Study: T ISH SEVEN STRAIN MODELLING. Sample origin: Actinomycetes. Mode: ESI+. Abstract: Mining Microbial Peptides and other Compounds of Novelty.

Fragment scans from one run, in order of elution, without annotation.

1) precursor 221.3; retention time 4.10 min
very strong (over 50%): 221.3 202.0
strong (20 to 50%): 196.6
medium (5 to 20%): 221.4 202.1 201.9 196.7 196.7 196.6 196.5 87.4 73.6
weak (up to 5%): 83.0 73.6

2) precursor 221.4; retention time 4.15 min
very strong (over 50%): 221.4 202.0
strong (20 to 50%): 196.6
medium (5 to 20%): 202.1 201.9 196.7 196.5 87.4 83.0 73.6
weak (up to 5%): 208.8 193.9 72.6

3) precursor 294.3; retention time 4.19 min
very strong (over 50%): 221.3 202.0
strong (20 to 50%): 294.3 196.6
medium (5 to 20%): 202.1 201.9 196.7 196.7 196.6 196.5 87.4 83.0 73.6
weak (up to 5%): 201.8

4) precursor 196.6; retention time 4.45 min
very strong (over 50%): 196.6
strong (20 to 50%): 196.7 196.6 196.5 73.6 73.6 55.3
medium (5 to 20%): 196.7 196.6 196.5 124.3 87.4 87.4 83.0

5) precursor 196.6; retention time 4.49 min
very strong (over 50%): 196.6 55.3
strong (20 to 50%): 196.7 196.6 196.5 83.0 73.6 73.6
medium (5 to 20%): 196.7 196.6 183.5 87.4 87.4 87.4

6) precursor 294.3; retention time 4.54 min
very strong (over 50%): 221.3 202.0
strong (20 to 50%): 294.3 196.6
medium (5 to 20%): 202.1 196.7 196.5 87.4
weak (up to 5%): 183.5 171.9 95.8 87.4 83.0 75.9

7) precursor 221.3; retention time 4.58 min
very strong (over 50%): 221.3 202.0
strong (20 to 50%): 196.6
medium (5 to 20%): 202.1 201.9 196.7 196.6 196.5 87.4 83.0 73.6
weak (up to 5%): 196.7 87.4 73.6

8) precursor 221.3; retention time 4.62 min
very strong (over 50%): 221.3 202.0
strong (20 to 50%): 196.6
medium (5 to 20%): 202.1 196.7 196.5 87.4 83.0 73.6
weak (up to 5%): 183.5 156.7 84.2 77.0 75.0

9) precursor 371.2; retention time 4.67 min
very strong (over 50%): 221.3 202.0
strong (20 to 50%): 294.3 196.6
medium (5 to 20%): 363.8 332.0 202.1 201.9 196.7 196.7 196.6 196.5
weak (up to 5%): 221.3 196.6

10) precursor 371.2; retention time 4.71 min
very strong (over 50%): 221.3 202.0
strong (20 to 50%): 294.3 196.6
medium (5 to 20%): 332.0 294.3 221.3 202.1 201.9 196.7 196.7 196.6 196.5
weak (up to 5%): 133.1

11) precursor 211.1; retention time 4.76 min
very strong (over 50%): 202.0 196.6
strong (20 to 50%): 202.1 201.9 196.5 183.1 73.6
medium (5 to 20%): 196.7 196.7 196.6 87.4 83.0 73.6 70.1

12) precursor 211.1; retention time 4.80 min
very strong (over 50%): 202.0 196.6
strong (20 to 50%): 202.1 201.9 196.7 183.1
medium (5 to 20%): 196.7 196.6 196.5 155.2 87.4 83.0 73.6 73.6

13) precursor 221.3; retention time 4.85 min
very strong (over 50%): 221.3 202.0
strong (20 to 50%): 196.6
medium (5 to 20%): 196.7 196.5 87.4 73.6
weak (up to 5%): 205.0 183.3 100.9 87.4 83.9 83.0 62.7

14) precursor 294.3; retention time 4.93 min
very strong (over 50%): 221.3 202.0
strong (20 to 50%): 294.3 196.6
medium (5 to 20%): 196.7 87.4 83.0 73.6
weak (up to 5%): 216.7 196.5 183.5 147.8 126.9

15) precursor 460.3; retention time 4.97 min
very strong (over 50%): 415.3 221.3 202.0
strong (20 to 50%): 294.3 196.6
medium (5 to 20%): 332.0 294.3 294.2 202.1 201.9 196.7 196.7 196.6 196.5

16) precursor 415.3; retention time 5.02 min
very strong (over 50%): 221.3 202.0
strong (20 to 50%): 294.3 196.6
medium (5 to 20%): 332.0 202.1 201.9 196.7 196.6 196.5
weak (up to 5%): 371.2 359.7 327.2 196.7

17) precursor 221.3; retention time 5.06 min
very strong (over 50%): 221.3 202.0
strong (20 to 50%): 196.6
medium (5 to 20%): 196.7 196.5 87.4 83.0 73.6
weak (up to 5%): 219.2 183.5 115.0 92.0 84.5

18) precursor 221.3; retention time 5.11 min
very strong (over 50%): 221.3 202.0
strong (20 to 50%): 196.6
medium (5 to 20%): 202.1 201.9 196.7 196.7 196.6 196.5 87.4 83.0 73.6
weak (up to 5%): 221.3 196.6

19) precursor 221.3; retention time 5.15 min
very strong (over 50%): 221.3 202.0
strong (20 to 50%): 196.6
medium (5 to 20%): 202.1 201.9 196.7 196.6 196.5 87.4 83.0 73.6 73.6 73.6
weak (up to 5%): 196.7

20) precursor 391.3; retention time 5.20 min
very strong (over 50%): 221.3 202.0
strong (20 to 50%): 294.3 196.6
medium (5 to 20%): 332.0 202.1 201.9 196.7 196.7 196.6 196.5 149.0
weak (up to 5%): 221.4 196.6

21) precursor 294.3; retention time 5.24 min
very strong (over 50%): 221.3 202.0
strong (20 to 50%): 294.3 196.6
medium (5 to 20%): 196.7 196.5 87.4 83.0 73.6
weak (up to 5%): 214.8 183.5 154.2 137.3 115.2

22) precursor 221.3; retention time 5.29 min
very strong (over 50%): 221.3 202.0
strong (20 to 50%): 196.6
medium (5 to 20%): 196.7 196.5 87.4 73.6
weak (up to 5%): 183.5 155.0 97.1 89.9 87.9 83.0

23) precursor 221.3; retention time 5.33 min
very strong (over 50%): 221.3 202.0
strong (20 to 50%): 196.6
medium (5 to 20%): 221.4 221.3 202.1 201.9 196.7 196.7 196.6 196.5 87.4 83.0 73.6

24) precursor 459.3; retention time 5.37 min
very strong (over 50%): 221.3 202.0
strong (20 to 50%): 294.3 196.6
medium (5 to 20%): 332.0 202.1 201.9 196.7 196.7 196.6 196.5
weak (up to 5%): 363.8 312.1 221.3

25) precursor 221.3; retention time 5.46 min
very strong (over 50%): 221.3 202.0
strong (20 to 50%): 196.6
medium (5 to 20%): 221.3 202.1 201.9 196.7 196.7 196.6 196.5 87.4 83.0 73.6
weak (up to 5%): 196.6

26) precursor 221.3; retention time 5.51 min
very strong (over 50%): 221.3 202.0
strong (20 to 50%): 196.6
medium (5 to 20%): 202.1 201.9 196.7 196.7 196.6 196.5 87.4 83.0 73.6 73.6
weak (up to 5%): 196.5

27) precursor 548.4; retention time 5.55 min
very strong (over 50%): 503.3 294.3 221.3 202.0
strong (20 to 50%): 196.6
medium (5 to 20%): 332.0 294.3 294.2 202.1 201.9 196.7 196.7 196.6 196.5

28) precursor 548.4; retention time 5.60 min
very strong (over 50%): 503.3 221.3 202.0
strong (20 to 50%): 294.3 196.6
medium (5 to 20%): 459.3 415.3 332.0 294.3 202.1 201.9 196.7 196.6 196.5

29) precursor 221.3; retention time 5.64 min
very strong (over 50%): 221.3 202.0
strong (20 to 50%): 196.6
medium (5 to 20%): 196.7 196.5 87.4 83.0 73.6
weak (up to 5%): 221.2 183.1 110.9 89.6 84.1 73.6

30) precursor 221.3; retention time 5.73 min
very strong (over 50%): 221.3 202.0
strong (20 to 50%): 196.6
medium (5 to 20%): 202.1 196.7 196.5 87.4 83.0 73.6
weak (up to 5%): 199.2 129.2 127.4 76.6 67.7

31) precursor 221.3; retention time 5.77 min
very strong (over 50%): 221.3 202.0
strong (20 to 50%): 196.6
medium (5 to 20%): 202.1 201.9 196.7 196.7 196.6 196.5 87.4 83.0 73.6 73.6
weak (up to 5%): 87.4

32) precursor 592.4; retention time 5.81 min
very strong (over 50%): 547.3 221.3 202.0
strong (20 to 50%): 294.3 196.6
medium (5 to 20%): 561.9 503.3 332.0 202.1 201.9 196.7 196.7 196.6 196.5

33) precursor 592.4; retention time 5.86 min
very strong (over 50%): 547.3 221.3 202.0
strong (20 to 50%): 294.3 196.6
medium (5 to 20%): 561.9 503.3 332.0 294.3 202.1 201.9 196.7 196.6 196.5

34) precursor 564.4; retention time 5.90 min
very strong (over 50%): 221.3 202.0
strong (20 to 50%): 294.3 196.6
medium (5 to 20%): 332.0 221.3 202.1 201.9 196.7 196.6 196.5
weak (up to 5%): 561.8 561.1 363.8

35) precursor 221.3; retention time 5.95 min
very strong (over 50%): 221.3 202.0
strong (20 to 50%): 196.6
medium (5 to 20%): 202.1 201.9 196.7 196.5 87.4 83.0 73.6
weak (up to 5%): 212.9 202.3 183.1 140.5

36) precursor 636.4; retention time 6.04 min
very strong (over 50%): 221.3 202.0
strong (20 to 50%): 591.4 294.3 196.6
medium (5 to 20%): 561.8 332.0 196.7 196.5
weak (up to 5%): 562.2 561.5 561.1 363.9 359.7

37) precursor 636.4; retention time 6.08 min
very strong (over 50%): 221.3 202.0
strong (20 to 50%): 591.4 294.3 196.6
medium (5 to 20%): 561.8 363.8 332.0 202.1 201.9 196.7 196.7 196.6 196.5

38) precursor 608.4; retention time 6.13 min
very strong (over 50%): 221.3 202.0
strong (20 to 50%): 294.3 196.6
medium (5 to 20%): 332.0 202.1 201.9 196.7 196.7 196.6 196.5
weak (up to 5%): 560.3 312.1 294.2

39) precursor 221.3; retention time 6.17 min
very strong (over 50%): 221.3 202.0
strong (20 to 50%): 196.6
medium (5 to 20%): 196.7 196.5 87.4 83.0 73.6
weak (up to 5%): 221.4 141.3 139.9 89.9 81.0 68.0

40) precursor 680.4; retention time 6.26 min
very strong (over 50%): 221.3 202.0
strong (20 to 50%): 635.4 294.3 196.6
medium (5 to 20%): 561.8 332.0 202.1 201.9 196.7 196.6 196.5
weak (up to 5%): 562.2 312.1

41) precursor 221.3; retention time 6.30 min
very strong (over 50%): 221.3 202.0
strong (20 to 50%): 196.6
medium (5 to 20%): 196.7 196.7 196.5 87.4 83.0 73.6
weak (up to 5%): 187.2 183.5 181.0 125.5 94.1

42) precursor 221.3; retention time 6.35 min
very strong (over 50%): 221.3 202.0
strong (20 to 50%): 196.6
medium (5 to 20%): 202.1 201.9 196.7 196.7 196.6 196.5 83.0 73.6 73.6
weak (up to 5%): 196.6 87.4

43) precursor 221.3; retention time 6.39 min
very strong (over 50%): 221.3 202.0
strong (20 to 50%): 196.6
medium (5 to 20%): 196.7 196.5 87.4 83.0 73.6
weak (up to 5%): 183.1 157.2 140.5 106.5 55.1

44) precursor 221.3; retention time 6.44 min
very strong (over 50%): 221.3 202.0
strong (20 to 50%): 196.6
medium (5 to 20%): 202.1 201.9 196.7 196.5 87.4 83.0 73.6
weak (up to 5%): 216.2 183.5 140.4 89.8

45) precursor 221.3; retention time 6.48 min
very strong (over 50%): 221.3 202.0
strong (20 to 50%): 196.6
medium (5 to 20%): 202.1 201.9 196.7 196.7 196.6 196.5 87.4 83.0 73.6 73.6
weak (up to 5%): 196.5

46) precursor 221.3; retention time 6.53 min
very strong (over 50%): 221.3 202.0
strong (20 to 50%): 196.6
medium (5 to 20%): 196.7 87.4 83.0 73.6 73.6
weak (up to 5%): 221.4 214.9 183.5 136.1 75.0 66.0

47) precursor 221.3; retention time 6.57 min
very strong (over 50%): 221.3 202.0
strong (20 to 50%): 196.6
medium (5 to 20%): 202.1 201.9 196.7 196.6 196.5 87.4 87.4 83.0 73.6
weak (up to 5%): 196.7 196.6

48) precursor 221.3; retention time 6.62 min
very strong (over 50%): 221.3 202.0
strong (20 to 50%): 196.6
medium (5 to 20%): 201.9 196.7 196.5 87.4 83.0 73.6
weak (up to 5%): 208.3 183.5 138.0 132.9 76.1

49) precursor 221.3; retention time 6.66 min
very strong (over 50%): 221.3 202.0
strong (20 to 50%): 196.6
medium (5 to 20%): 196.7 196.5 87.4 83.0 73.6
weak (up to 5%): 188.6 183.5 140.5 126.5 90.0

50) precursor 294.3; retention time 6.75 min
very strong (over 50%): 221.3 202.0
strong (20 to 50%): 294.3 196.6
medium (5 to 20%): 202.1 201.9 196.7 196.7 196.6 196.5 87.4 83.0
weak (up to 5%): 196.5 196.5

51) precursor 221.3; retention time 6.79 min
very strong (over 50%): 221.3 202.0
strong (20 to 50%): 196.6
medium (5 to 20%): 196.7 196.5 87.4 83.0 73.6
weak (up to 5%): 195.6 172.1 140.2 134.9 63.4 53.2

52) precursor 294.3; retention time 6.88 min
very strong (over 50%): 221.3 202.0
strong (20 to 50%): 294.3 196.6
medium (5 to 20%): 196.7 196.5 87.4 83.0 73.6
weak (up to 5%): 219.0 160.4 129.2 80.7 75.7

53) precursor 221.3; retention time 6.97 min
very strong (over 50%): 221.3 202.0
strong (20 to 50%): 196.6
medium (5 to 20%): 202.1 201.9 196.7 196.7 196.6 196.5 87.4 73.6
weak (up to 5%): 221.3 196.7 83.0

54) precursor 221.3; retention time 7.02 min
very strong (over 50%): 221.3 202.0
strong (20 to 50%): 196.6
medium (5 to 20%): 202.1 201.9 196.7 196.7 196.6 196.5 87.4 83.0 73.6 73.6
weak (up to 5%): 221.3

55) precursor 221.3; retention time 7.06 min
very strong (over 50%): 221.3 202.0
strong (20 to 50%): 196.6
medium (5 to 20%): 202.1 201.9 196.7 196.7 196.6 196.6 196.5 87.4 83.0 73.6
weak (up to 5%): 73.6

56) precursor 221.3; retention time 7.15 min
very strong (over 50%): 221.3 202.0
strong (20 to 50%): 196.6
medium (5 to 20%): 202.1 196.7 196.5 87.4 83.0 73.6
weak (up to 5%): 199.4 177.9 156.8 154.3 140.4

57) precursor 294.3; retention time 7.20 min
very strong (over 50%): 221.3 202.0
strong (20 to 50%): 294.3 196.6
medium (5 to 20%): 196.7 196.5 87.4 83.0 73.6
weak (up to 5%): 197.0 183.5 147.7 141.5 79.9

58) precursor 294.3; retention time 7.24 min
very strong (over 50%): 221.3 202.0
strong (20 to 50%): 294.3 196.6
medium (5 to 20%): 202.1 201.9 196.7 196.7 196.6 196.5 87.4 87.4 83.0 73.6

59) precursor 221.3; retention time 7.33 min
very strong (over 50%): 221.3 202.0
strong (20 to 50%): 196.6
medium (5 to 20%): 196.7 196.5 87.4 83.0 73.6
weak (up to 5%): 183.3 99.7 89.9 82.0 51.0 50.3

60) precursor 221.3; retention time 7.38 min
very strong (over 50%): 221.3 202.0
strong (20 to 50%): 196.6
medium (5 to 20%): 196.7 196.5 87.4 73.6
weak (up to 5%): 196.7 183.5 136.0 92.1 83.9 83.0 80.1

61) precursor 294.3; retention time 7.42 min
very strong (over 50%): 221.3 202.0
strong (20 to 50%): 294.3 196.6
medium (5 to 20%): 201.9 196.7 196.5 87.4 83.0 73.6
weak (up to 5%): 203.5 157.5 116.5 87.4

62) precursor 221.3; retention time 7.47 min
very strong (over 50%): 221.3 202.0
strong (20 to 50%): 196.6
medium (5 to 20%): 202.1 201.9 196.7 196.5 87.4 83.0 73.6
weak (up to 5%): 183.5 177.8 149.2 127.9

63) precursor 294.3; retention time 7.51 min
very strong (over 50%): 221.3 202.0
strong (20 to 50%): 294.3 196.6
medium (5 to 20%): 196.7 196.5 87.4 73.6 73.6
weak (up to 5%): 288.7 186.1 121.3 115.0 83.0

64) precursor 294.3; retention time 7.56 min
very strong (over 50%): 221.3 202.0
strong (20 to 50%): 294.3 196.6
medium (5 to 20%): 202.1 201.9 196.7 196.7 196.6 196.5 87.4 73.6
weak (up to 5%): 183.5 83.0

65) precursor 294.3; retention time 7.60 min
very strong (over 50%): 221.3 202.0
strong (20 to 50%): 294.3 196.6
medium (5 to 20%): 294.3 202.1 201.9 196.7 196.7 196.6 196.5 83.0 73.6
weak (up to 5%): 87.4

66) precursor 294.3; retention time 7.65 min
very strong (over 50%): 221.3 202.0
strong (20 to 50%): 294.3 196.6
medium (5 to 20%): 294.3 202.1 201.9 196.7 196.6 196.5 87.4 73.6 73.6 73.6

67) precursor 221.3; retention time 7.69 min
very strong (over 50%): 221.3 202.0
strong (20 to 50%): 196.6
medium (5 to 20%): 202.1 196.7 196.5 87.4 83.0 73.6
weak (up to 5%): 212.0 196.5 183.4 127.0 89.9

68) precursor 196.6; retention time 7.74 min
very strong (over 50%): 196.6 73.6 55.3
strong (20 to 50%): 196.7 196.5
medium (5 to 20%): 183.5 182.7 138.0 87.4 83.0

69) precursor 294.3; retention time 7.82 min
very strong (over 50%): 221.3 202.0
strong (20 to 50%): 294.3 196.6
medium (5 to 20%): 221.3 202.1 201.9 196.7 196.6 196.5 87.4 83.0 73.6 73.6

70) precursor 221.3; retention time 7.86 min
very strong (over 50%): 221.3 202.0
strong (20 to 50%): 196.6
medium (5 to 20%): 202.1 201.9 196.7 196.7 196.6 196.5 87.4 83.0 73.6 73.6 73.6

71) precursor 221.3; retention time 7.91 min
very strong (over 50%): 221.3 202.0
strong (20 to 50%): 196.6
medium (5 to 20%): 196.7 196.5 87.4 83.0 73.6
weak (up to 5%): 200.8 163.9 140.5 109.9 90.0 75.0

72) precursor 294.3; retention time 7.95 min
very strong (over 50%): 221.3 202.0
strong (20 to 50%): 294.3 196.6
medium (5 to 20%): 196.7 196.5 87.4 83.0 73.6
weak (up to 5%): 264.0 257.8 251.6 172.0 147.7

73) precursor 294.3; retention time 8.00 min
very strong (over 50%): 221.3 202.0
strong (20 to 50%): 294.3 196.6
medium (5 to 20%): 294.2 196.7 196.5 87.4 73.6 73.6
weak (up to 5%): 246.4 147.7 140.4 83.0

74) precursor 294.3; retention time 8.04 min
very strong (over 50%): 221.3 202.0
strong (20 to 50%): 294.3 196.6
medium (5 to 20%): 196.7 196.5 87.4 83.0 73.6
weak (up to 5%): 265.8 239.3 202.5 129.2 78.1

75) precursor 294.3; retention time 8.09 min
very strong (over 50%): 221.3 202.0
strong (20 to 50%): 294.3 196.6
medium (5 to 20%): 202.1 201.9 196.7 196.6 196.5 87.4 87.4 83.0 73.6
weak (up to 5%): 196.7

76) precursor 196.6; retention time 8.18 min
very strong (over 50%): 196.6
strong (20 to 50%): 196.7 196.6 196.5 87.4 73.6 55.3
medium (5 to 20%): 196.7 196.7 196.5 87.4 87.4 83.0 76.7

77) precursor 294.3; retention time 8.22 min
very strong (over 50%): 221.3 202.0
strong (20 to 50%): 294.3 196.6
medium (5 to 20%): 196.7 196.5 87.4 83.0 73.6
weak (up to 5%): 196.0 185.2 183.5 171.1 91.9

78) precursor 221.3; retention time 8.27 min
very strong (over 50%): 221.3 202.0
strong (20 to 50%): 196.6
medium (5 to 20%): 196.7 196.5 87.4 83.0 73.6
weak (up to 5%): 204.9 183.4 154.2 126.8 89.9 87.4

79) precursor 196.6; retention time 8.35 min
very strong (over 50%): 196.6 55.3
strong (20 to 50%): 196.7 196.5 87.4 73.6
medium (5 to 20%): 99.1 83.0 78.7 72.0 68.9 63.9 54.6

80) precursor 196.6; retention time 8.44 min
very strong (over 50%): 196.6
strong (20 to 50%): 196.7 196.5 73.6 55.3
medium (5 to 20%): 178.1 158.4 138.0 135.1 89.9 87.4 83.0 78.9 64.5

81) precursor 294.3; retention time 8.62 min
very strong (over 50%): 221.3 202.0
strong (20 to 50%): 294.3 196.6
medium (5 to 20%): 202.1 201.9 196.7 196.7 196.6 196.5 87.4 83.0 73.6
weak (up to 5%): 294.2

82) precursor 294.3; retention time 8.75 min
very strong (over 50%): 221.3 202.0
strong (20 to 50%): 294.3 196.6
medium (5 to 20%): 196.7 196.6 87.4 83.0 73.6
weak (up to 5%): 202.2 183.4 148.0 111.0 106.2

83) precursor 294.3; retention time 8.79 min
very strong (over 50%): 221.3 202.0
strong (20 to 50%): 294.3 196.6
medium (5 to 20%): 202.1 201.9 196.7 196.7 196.6 196.6 87.4 73.6
weak (up to 5%): 294.4 83.0

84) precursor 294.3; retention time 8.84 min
very strong (over 50%): 221.3 202.0
strong (20 to 50%): 294.3 196.6
medium (5 to 20%): 202.1 201.9 196.7 196.6 196.5 87.4 83.0 73.6
weak (up to 5%): 196.7 196.5

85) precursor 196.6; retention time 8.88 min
very strong (over 50%): 196.6 55.3
strong (20 to 50%): 196.7 196.7 196.6 196.5 73.6
medium (5 to 20%): 196.7 196.5 87.4 87.4 83.0 73.6 73.6

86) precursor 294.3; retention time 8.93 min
very strong (over 50%): 221.3 202.0
strong (20 to 50%): 294.3 196.6
medium (5 to 20%): 294.4 202.1 201.9 196.7 196.7 196.6 196.6 87.4 73.6
weak (up to 5%): 83.0

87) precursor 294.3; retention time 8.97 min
very strong (over 50%): 221.3 202.0
strong (20 to 50%): 294.3 196.6
medium (5 to 20%): 202.1 201.9 196.7 196.7 196.6 196.6 87.4 83.0
weak (up to 5%): 196.5 87.4

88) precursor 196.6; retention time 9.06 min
very strong (over 50%): 196.6 55.3
strong (20 to 50%): 196.7 196.6 87.4 73.6
medium (5 to 20%): 196.7 158.0 140.5 117.0 89.0 83.0 60.0 53.2

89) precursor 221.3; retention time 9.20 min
very strong (over 50%): 221.3 202.0
strong (20 to 50%): 196.6
medium (5 to 20%): 196.7 196.6 87.4 83.0 73.6
weak (up to 5%): 179.1 118.6 107.3 76.1 69.0

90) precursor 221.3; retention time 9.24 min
very strong (over 50%): 221.3 202.0
strong (20 to 50%): 196.6
medium (5 to 20%): 196.7 196.6 87.4 83.0 73.6
weak (up to 5%): 183.5 79.0 75.1 68.0

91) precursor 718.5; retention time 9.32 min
very strong (over 50%): 221.3 202.0
strong (20 to 50%): 294.3 196.6
medium (5 to 20%): 561.8 332.0 202.1 201.9 196.7 196.6 196.6
weak (up to 5%): 561.1 363.9 359.7
